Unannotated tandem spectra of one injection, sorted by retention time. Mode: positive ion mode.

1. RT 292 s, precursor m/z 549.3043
vs [over 70%]: 549.302
s [30 to 70%]: 547.358
m [10 to 30%]: 123.082, 143.103, 151.073, 159.114, 183.097, 184.071, 213.109, 227.127, 245.139, 267.156, 278.099, 279.152, 295.150, 323.158, 333.158, 335.186, 336.186, 351.215, 362.199, 363.204, 377.193, 401.211, 451.263, 503.302, 511.250, 547.292

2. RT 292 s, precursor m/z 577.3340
vs [over 70%]: 577.335
s [30 to 70%]: 559.318, 575.322
m [10 to 30%]: 121.060, 127.110, 169.094, 193.121, 227.121, 249.147, 261.153, 267.155, 275.176, 305.175, 315.227, 319.169, 335.181, 336.189, 373.217, 377.224, 387.244, 419.248, 437.275, 455.328, 468.566, 525.354, 543.332, 560.339, 574.299

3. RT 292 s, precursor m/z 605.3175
vs [over 70%]: 227.129, 401.216, 603.331, 605.310
s [30 to 70%]: 111.082, 123.079, 129.059, 153.054, 153.090, 171.099, 213.111, 225.108, 245.138, 365.233, 393.187, 399.202, 413.220, 415.212, 417.208, 443.240, 547.295, 569.300, 603.308, 603.350, 603.361
m [10 to 30%]: 355.204, 418.223, 602.336

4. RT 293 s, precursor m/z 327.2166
vs [over 70%]: 167.110, 291.193, 293.213, 309.207
s [30 to 70%]: 95.086, 99.044, 104.060, 105.074, 111.094, 121.103, 123.079, 125.095, 151.071, 154.092, 163.110, 165.127, 171.010, 189.115, 208.140, 213.271, 235.207, 250.105, 271.168, 273.192, 275.203, 307.190, 311.218, 325.193

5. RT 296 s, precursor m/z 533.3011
vs [over 70%]: 245.135, 387.235, 515.282, 531.278
s [30 to 70%]: 111.042, 123.081, 171.099, 190.111, 209.117, 227.129, 229.122, 235.127, 267.159, 269.171, 347.208, 349.211, 373.222, 387.203, 402.220, 419.237, 459.303, 475.266, 478.318, 497.278, 517.312, 518.328, 530.305, 531.342

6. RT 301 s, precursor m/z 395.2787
vs [over 70%]: 209.117, 377.268, 379.248, 395.276
s [30 to 70%]: 81.069, 109.063, 125.097, 127.073, 135.081, 145.099, 153.092, 155.107, 161.098, 165.090, 171.117, 180.110, 182.162, 183.132, 189.127, 193.161, 195.135, 221.155, 231.169, 267.154, 295.226, 297.225, 393.187, 393.223

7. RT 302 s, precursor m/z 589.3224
vs [over 70%]: 387.239
s [30 to 70%]: 123.079, 125.093, 135.078, 139.073, 143.105, 149.101, 165.088, 167.066, 170.122, 171.098, 187.105, 193.118, 213.113, 227.127, 228.132, 245.137, 281.141, 369.223, 386.251, 553.298, 554.325, 571.305, 572.311, 572.362, 573.343, 587.315, 587.341

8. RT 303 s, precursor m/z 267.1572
vs [over 70%]: 267.157
m [10 to 30%]: 135.076, 149.135, 177.126, 193.144, 249.146, 249.184, 251.202
w [up to 10%]: 109.100, 110.107, 121.067, 128.989, 131.086, 133.102, 137.089, 152.106, 159.119, 161.099, 162.138, 167.143, 195.080, 198.121, 205.011, 205.170, 226.117, 231.188, 240.166, 251.168

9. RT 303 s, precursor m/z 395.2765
vs [over 70%]: 209.118
s [30 to 70%]: 97.065, 99.081, 121.102, 127.111, 147.111, 153.093, 159.116, 171.142, 173.129, 191.139, 193.119, 205.126, 206.122, 207.136, 209.156, 293.175, 293.208, 341.247, 351.213, 361.236, 377.187, 377.269, 395.275
m [10 to 30%]: 123.044, 167.114, 185.140, 379.250

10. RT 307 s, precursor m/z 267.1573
vs [over 70%]: 267.154
m [10 to 30%]: 93.070, 121.102, 153.090, 207.140, 231.138, 241.172, 249.140, 250.182
w [up to 10%]: 105.056, 121.063, 127.110, 131.111, 141.098, 147.078, 151.082, 162.987, 180.136, 191.139, 193.122, 207.068, 217.096, 220.162, 225.179, 246.131, 249.185, 251.196, 251.223

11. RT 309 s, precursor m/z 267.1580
vs [over 70%]: 267.157
m [10 to 30%]: 133.105, 171.111, 175.116, 183.086, 209.119, 228.232, 250.188
w [up to 10%]: 111.082, 159.114, 163.109, 165.100, 179.081, 179.143, 183.159, 187.081, 192.101, 197.101, 200.091, 205.153, 207.071, 223.199, 231.152, 238.186, 248.128, 248.206, 251.138, 260.138

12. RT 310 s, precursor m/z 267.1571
vs [over 70%]: 267.156
m [10 to 30%]: 83.090, 99.045, 101.063, 131.083, 135.081, 186.117, 194.090, 196.090, 205.125, 232.135, 252.171, 259.171, 265.139
w [up to 10%]: 95.097, 133.096, 135.115, 139.075, 147.119, 153.052, 154.124, 155.104, 191.111, 207.137, 223.167, 238.082, 250.058, 250.148

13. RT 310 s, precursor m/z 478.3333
vs [over 70%]: 478.335
s [30 to 70%]: 121.101, 153.089, 155.103, 316.281, 441.263, 443.306, 459.313, 475.265
m [10 to 30%]: 107.087, 111.078, 149.101, 165.090, 165.128, 167.068, 189.122, 201.123, 205.123, 211.130, 227.139, 280.264, 317.288, 369.194, 441.299, 459.249, 461.325, 475.307, 476.269

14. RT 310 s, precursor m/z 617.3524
vs [over 70%]: 227.127
s [30 to 70%]: 171.101, 369.222, 457.245, 581.333, 615.335, 617.359
m [10 to 30%]: 99.046, 155.105, 157.083, 159.114, 191.102, 221.137, 231.120, 234.129, 245.141, 335.216, 401.220, 411.206, 415.223, 427.231, 431.227, 537.312, 582.331, 583.308, 601.339, 602.317, 614.331

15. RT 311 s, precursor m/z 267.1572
vs [over 70%]: 267.157
m [10 to 30%]: 91.052, 123.048, 125.097, 149.132, 186.122, 193.099, 228.234, 231.212, 247.130, 248.165, 249.146, 251.166
w [up to 10%]: 94.066, 105.070, 109.102, 111.044, 123.119, 135.078, 153.089, 200.074, 223.149, 233.184, 243.083, 245.087, 249.185, 258.135, 265.079

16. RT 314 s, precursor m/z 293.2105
vs [over 70%]: 123.081, 275.200
s [30 to 70%]: 91.056, 97.062, 97.102, 99.044, 107.083, 109.100, 111.076, 125.096, 135.051, 149.017, 163.106, 165.095, 167.112, 172.109, 183.109, 198.141, 205.091, 226.129, 233.069, 249.178, 257.154, 259.198, 267.172, 276.199, 277.212, 291.192

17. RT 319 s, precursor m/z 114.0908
vs [over 70%]: 114.092
m [10 to 30%]: 113.632
w [up to 10%]: 113.054, 114.134, 114.377

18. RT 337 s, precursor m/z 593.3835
vs [over 70%]: 593.385
m [10 to 30%]: 137.060, 137.095, 205.050, 247.059, 559.288, 577.345, 591.348
w [up to 10%]: 125.094, 151.075, 155.107, 183.099, 207.132, 211.136, 229.164, 238.146, 249.145, 265.184, 278.137, 289.110, 291.195, 293.150, 337.275, 367.195, 437.210, 576.306, 578.369, 591.214

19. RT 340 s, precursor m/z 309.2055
vs [over 70%]: 193.121, 273.195, 291.197, 293.211
s [30 to 70%]: 82.071, 99.041, 99.080, 107.087, 114.096, 119.085, 135.077, 137.096, 143.108, 153.091, 159.120, 165.093, 165.169, 179.106, 187.120, 187.187, 205.125, 233.154, 235.165, 239.163, 246.162, 275.196, 293.179, 307.193

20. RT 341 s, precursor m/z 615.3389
vs [over 70%]: 227.127, 597.329
s [30 to 70%]: 228.132, 427.229, 579.323, 613.348, 615.348
m [10 to 30%]: 107.083, 155.108, 169.112, 213.106, 239.126, 253.144, 254.149, 331.191, 397.225, 405.224, 410.226, 415.233, 428.232, 441.247, 561.326, 580.321, 595.310, 596.325, 598.323, 599.348, 612.367

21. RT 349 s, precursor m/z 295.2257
vs [over 70%]: 295.223
s [30 to 70%]: 91.053, 95.084, 109.063, 114.091, 122.096, 127.112, 135.121, 175.105, 179.137, 229.155, 277.216, 278.229, 279.201, 279.225, 293.211
m [10 to 30%]: 85.066, 89.062, 138.127, 161.076, 161.132, 183.140, 192.142, 193.166, 212.180, 218.199, 233.228, 259.196

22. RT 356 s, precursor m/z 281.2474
vs [over 70%]: 281.243
s [30 to 70%]: 95.085, 97.102, 105.068, 107.085, 109.102, 111.080, 114.094, 115.067, 121.099, 139.075, 141.129, 151.103, 161.127, 177.092, 203.179, 211.171, 214.174, 221.220, 235.168, 237.126, 242.284, 245.190, 260.142, 262.223, 263.202, 263.237, 271.138

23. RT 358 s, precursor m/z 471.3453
vs [over 70%]: 95.083, 137.131, 453.339, 469.335, 471.340
s [30 to 70%]: 109.100, 135.120, 223.149, 355.233
m [10 to 30%]: 93.066, 125.096, 135.051, 151.111, 157.106, 161.138, 200.150, 213.131, 227.130, 233.193, 247.171, 264.147, 285.195, 318.227, 405.156, 435.331, 451.316, 454.346, 455.281

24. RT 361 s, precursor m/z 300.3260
vs [over 70%]: 300.326
w [up to 10%]: 86.094, 91.055, 99.077, 113.060, 121.111, 129.068, 133.069, 155.105, 155.139, 157.099, 169.122, 171.163, 189.126, 193.166, 212.238, 213.137, 215.185, 219.216, 221.116, 223.107, 231.124, 240.243, 241.159, 242.290, 257.251, 265.221, 284.223

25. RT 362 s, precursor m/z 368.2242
vs [over 70%]: 327.198, 345.209
m [10 to 30%]: 91.053, 171.008, 328.201, 346.213, 351.255
w [up to 10%]: 97.100, 105.068, 113.134, 123.115, 125.048, 133.099, 136.125, 159.011, 177.028, 184.113, 185.027, 194.184, 249.168, 277.215, 303.175, 305.251, 309.185, 310.191, 329.193, 350.212, 363.224

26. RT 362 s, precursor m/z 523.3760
vs [over 70%]: 143.107, 157.120, 201.131, 221.146, 505.349
s [30 to 70%]: 99.078, 119.084, 125.096, 133.089, 139.119, 159.119, 165.095, 177.160, 209.154, 332.190, 363.176, 429.321, 431.327, 471.344, 493.315, 502.297, 503.328, 504.348, 507.328, 507.371, 509.334, 520.333, 521.335

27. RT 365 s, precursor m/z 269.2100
vs [over 70%]: 251.198
s [30 to 70%]: 95.083, 141.129, 155.108, 205.188, 223.207, 252.201, 269.207
m [10 to 30%]: 85.099, 97.030, 97.106, 98.983, 105.070, 107.082, 113.095, 123.115, 125.096, 132.009, 146.103, 149.016, 149.130, 165.134, 175.150, 197.193, 209.150, 224.213, 238.134, 253.176

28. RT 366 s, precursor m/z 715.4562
vs [over 70%]: 227.125, 369.225, 387.233
s [30 to 70%]: 93.069, 123.079, 171.100, 179.148, 183.101, 211.130, 229.140, 245.139, 251.194, 275.198, 293.210, 297.197, 387.194, 397.215, 415.230, 539.345, 541.330, 553.342, 579.352, 679.441, 681.443, 695.414, 698.466, 712.517, 713.362

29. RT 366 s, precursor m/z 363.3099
vs [over 70%]: 363.307
s [30 to 70%]: 93.066, 111.103, 119.087, 133.086, 145.065, 153.030, 156.090, 157.090, 159.032, 167.068, 167.119, 179.111, 185.099, 195.119, 243.171, 245.075, 299.154, 304.189, 308.172, 321.170, 329.265, 330.233, 345.141, 345.206, 347.264, 353.777, 361.259

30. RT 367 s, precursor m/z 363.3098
vs [over 70%]: 109.102, 133.087, 195.124, 363.314
s [30 to 70%]: 95.083, 110.103, 125.094, 139.115, 145.079, 151.091, 151.113, 157.122, 172.106, 177.150, 183.105, 194.104, 200.147, 211.208, 212.157, 215.150, 256.209, 262.153, 287.244, 338.221, 345.195, 347.219, 347.262, 361.307

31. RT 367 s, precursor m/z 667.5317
vs [over 70%]: 145.121
s [30 to 70%]: 665.442
m [10 to 30%]: 95.087, 119.084, 146.125, 161.100, 173.093, 184.078, 197.130, 207.134, 217.176, 227.126, 232.135, 265.162, 269.156, 289.239, 293.164, 303.194, 329.224, 368.186, 391.297, 441.288, 443.296, 459.347, 473.348, 605.527, 664.418, 665.403

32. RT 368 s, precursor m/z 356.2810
vs [over 70%]: 184.167, 198.148
s [30 to 70%]: 185.151, 216.158, 337.239, 356.277
m [10 to 30%]: 95.091, 97.068, 107.084, 121.065, 121.101, 125.136, 132.046, 150.095, 157.082, 173.135, 177.163, 181.161, 183.144, 184.072, 189.079, 217.161, 238.236, 241.141, 245.221, 261.220, 318.234, 321.191

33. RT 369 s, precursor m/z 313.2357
vs [over 70%]: 149.132, 237.223, 275.197, 295.224, 313.232
s [30 to 70%]: 95.083, 97.100, 99.079, 121.063, 121.101, 125.060, 125.097, 141.124, 151.115, 153.087, 163.148, 171.122, 179.185, 207.134, 209.110, 239.200, 276.208, 279.236, 293.205, 294.212, 296.228, 297.249, 311.210

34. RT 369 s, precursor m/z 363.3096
vs [over 70%]: 195.121
s [30 to 70%]: 89.059, 95.047, 103.040, 107.071, 109.100, 126.024, 133.085, 141.096, 148.124, 151.097, 159.082, 170.096, 177.120, 185.150, 234.154, 253.154, 253.180, 253.208, 259.133, 292.195, 294.220, 319.253, 327.234, 344.155, 345.204, 345.290, 347.273

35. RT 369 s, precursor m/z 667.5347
vs [over 70%]: 145.123
s [30 to 70%]: 146.124, 171.122, 218.180, 227.130, 305.205
m [10 to 30%]: 123.078, 181.125, 189.108, 220.141, 225.062, 232.150, 248.147, 259.152, 280.232, 383.222, 393.267, 450.291, 486.331, 493.324, 499.396, 527.303, 546.762, 590.429, 648.418, 649.368, 651.384, 665.398

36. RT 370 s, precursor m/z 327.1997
vs [over 70%]: 327.200
s [30 to 70%]: 167.086, 279.103
m [10 to 30%]: 85.101, 91.055, 95.083, 135.120, 137.134, 149.136, 153.128, 168.086, 169.125, 176.058, 184.073, 185.029, 195.084, 199.038, 223.076, 224.076, 233.061, 251.068, 252.084, 285.155, 290.242, 293.206, 307.263, 309.204, 309.289

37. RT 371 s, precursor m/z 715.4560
vs [over 70%]: 227.127, 245.144, 455.337
s [30 to 70%]: 109.100, 113.062, 155.106, 155.142, 167.107, 183.111, 211.155, 217.124, 223.128, 253.142, 277.213, 294.220, 310.203, 330.330, 349.173, 367.244, 369.220, 395.213, 399.241, 427.237, 553.173, 697.468, 712.489, 713.422, 713.466

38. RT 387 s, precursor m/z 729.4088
vs [over 70%]: 649.451
m [10 to 30%]: 169.197, 197.154, 225.110, 227.128, 241.171, 265.177, 332.331, 371.239, 385.236, 397.219, 415.228, 551.345, 583.308, 650.449, 691.393, 693.425, 709.488, 711.498, 712.444, 712.516, 727.427, 727.468, 729.405
w [up to 10%]: 214.116, 239.128, 713.416, 718.046

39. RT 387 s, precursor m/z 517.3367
vs [over 70%]: 355.206, 373.224, 499.324
s [30 to 70%]: 97.098, 111.080, 133.080, 177.117, 201.145, 213.109, 227.129, 245.138, 329.272, 343.245, 415.243, 428.331, 481.356, 500.330, 515.348
m [10 to 30%]: 121.105, 148.078, 219.143, 222.893, 233.196, 284.150, 309.184, 311.233, 329.231, 514.281

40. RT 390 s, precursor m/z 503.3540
vs [over 70%]: 503.355
m [10 to 30%]: 501.303
w [up to 10%]: 89.060, 123.117, 133.085, 137.130, 155.100, 189.167, 214.113, 215.171, 227.131, 227.201, 231.123, 313.232, 333.159, 379.160, 397.168, 415.185, 429.316, 433.197, 434.192, 451.203, 456.213, 457.323, 483.334, 485.302, 486.317, 501.372

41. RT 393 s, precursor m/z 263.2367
vs [over 70%]: 263.235
s [30 to 70%]: 245.225
m [10 to 30%]: 83.049, 89.063, 95.083, 97.100, 101.060, 105.067, 107.074, 113.100, 121.100, 123.117, 137.128, 139.054, 147.119, 149.132, 151.093, 163.144, 165.162, 175.148, 179.185, 181.157, 189.025, 234.138, 244.123, 245.152, 246.226, 261.127

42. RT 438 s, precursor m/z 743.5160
vs [over 70%]: 743.519
s [30 to 70%]: 177.112, 205.105, 257.248, 301.272, 559.382, 715.522
m [10 to 30%]: 117.055, 117.091, 125.102, 133.085, 153.089, 161.094, 187.097, 219.121, 231.131, 249.128, 337.169, 353.210, 399.259, 425.252, 487.280, 547.319, 633.465, 727.434, 739.496, 740.505, 741.474

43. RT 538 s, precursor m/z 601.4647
vs [over 70%]: 601.465
s [30 to 70%]: 599.447
w [up to 10%]: 81.030, 99.089, 103.077, 133.087, 143.053, 166.124, 186.125, 216.152, 233.178, 234.185, 241.157, 261.227, 269.251, 316.165, 347.179, 389.261, 411.367, 423.363, 424.365, 425.393, 429.376, 598.407, 598.452, 598.906, 599.379, 599.906

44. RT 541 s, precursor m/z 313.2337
vs [over 70%]: 313.235
w [up to 10%]: 99.044, 119.087, 150.088, 152.075, 172.101, 177.126, 181.090, 202.132, 204.130, 216.119, 219.099, 228.085, 245.078, 253.157, 255.151, 259.206, 274.175, 284.102, 294.191, 296.235, 311.184, 311.218

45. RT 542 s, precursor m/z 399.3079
vs [over 70%]: 399.307
m [10 to 30%]: 397.381
w [up to 10%]: 83.081, 93.070, 95.085, 121.065, 129.059, 135.120, 136.125, 147.114, 151.147, 161.130, 172.093, 189.162, 215.182, 243.217, 261.082, 288.281, 295.247, 299.156, 315.311, 357.207, 379.333, 380.304, 380.352, 397.292, 397.337, 397.428

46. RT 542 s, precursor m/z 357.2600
vs [over 70%]: 357.261
m [10 to 30%]: 355.282
w [up to 10%]: 97.102, 123.117, 183.135, 217.079, 233.154, 239.163, 254.101, 268.083, 281.178, 285.310, 310.984, 338.353, 339.187, 353.819, 355.151, 355.219, 355.374, 355.721

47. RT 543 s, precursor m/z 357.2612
vs [over 70%]: 357.261
s [30 to 70%]: 355.281
w [up to 10%]: 98.106, 115.118, 151.154, 157.010, 165.088, 169.097, 195.091, 199.990, 205.125, 222.046, 229.137, 245.240, 252.866, 274.119, 305.171, 318.135, 338.342, 340.353, 341.369, 353.176, 354.144, 354.653, 354.844, 355.200, 355.378

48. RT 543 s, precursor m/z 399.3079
vs [over 70%]: 399.308
w [up to 10%]: 83.085, 95.082, 105.074, 109.103, 133.096, 143.016, 145.096, 150.125, 161.130, 173.007, 176.154, 199.021, 199.144, 203.173, 221.220, 222.223, 229.164, 232.208, 243.074, 290.152, 338.349, 341.307, 356.197, 362.748, 397.202, 397.294, 397.342

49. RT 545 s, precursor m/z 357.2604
vs [over 70%]: 357.262
s [30 to 70%]: 355.283
w [up to 10%]: 107.079, 108.050, 129.071, 135.088, 155.105, 166.068, 185.115, 190.090, 203.165, 207.137, 216.175, 226.213, 229.095, 244.117, 283.202, 285.065, 289.178, 291.159, 338.342, 339.341, 340.173, 341.200, 354.676, 355.377, 355.714, 355.747

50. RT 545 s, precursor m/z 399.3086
vs [over 70%]: 399.308
w [up to 10%]: 97.101, 103.075, 111.119, 119.089, 125.128, 135.116, 138.094, 147.119, 150.147, 161.134, 175.148, 187.152, 199.073, 200.077, 216.193, 241.194, 263.268, 275.259, 288.277, 299.165, 317.203, 353.352, 379.325, 397.167, 397.283, 397.346, 397.388

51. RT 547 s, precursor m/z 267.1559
vs [over 70%]: 267.157
m [10 to 30%]: 172.096, 186.112, 194.074, 249.149
w [up to 10%]: 86.061, 87.040, 87.056, 101.060, 124.069, 126.088, 143.106, 151.056, 158.098, 173.101, 186.223, 187.114, 208.091, 209.082, 210.121, 213.099, 220.127, 231.013, 231.140, 249.106, 250.149, 265.142, 265.252

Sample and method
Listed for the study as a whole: Homo sapiens, environmental samples
MS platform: maXis
Preparation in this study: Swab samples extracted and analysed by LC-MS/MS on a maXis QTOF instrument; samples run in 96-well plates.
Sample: material: house wall surface
Data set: Amazon skin and environmental samples
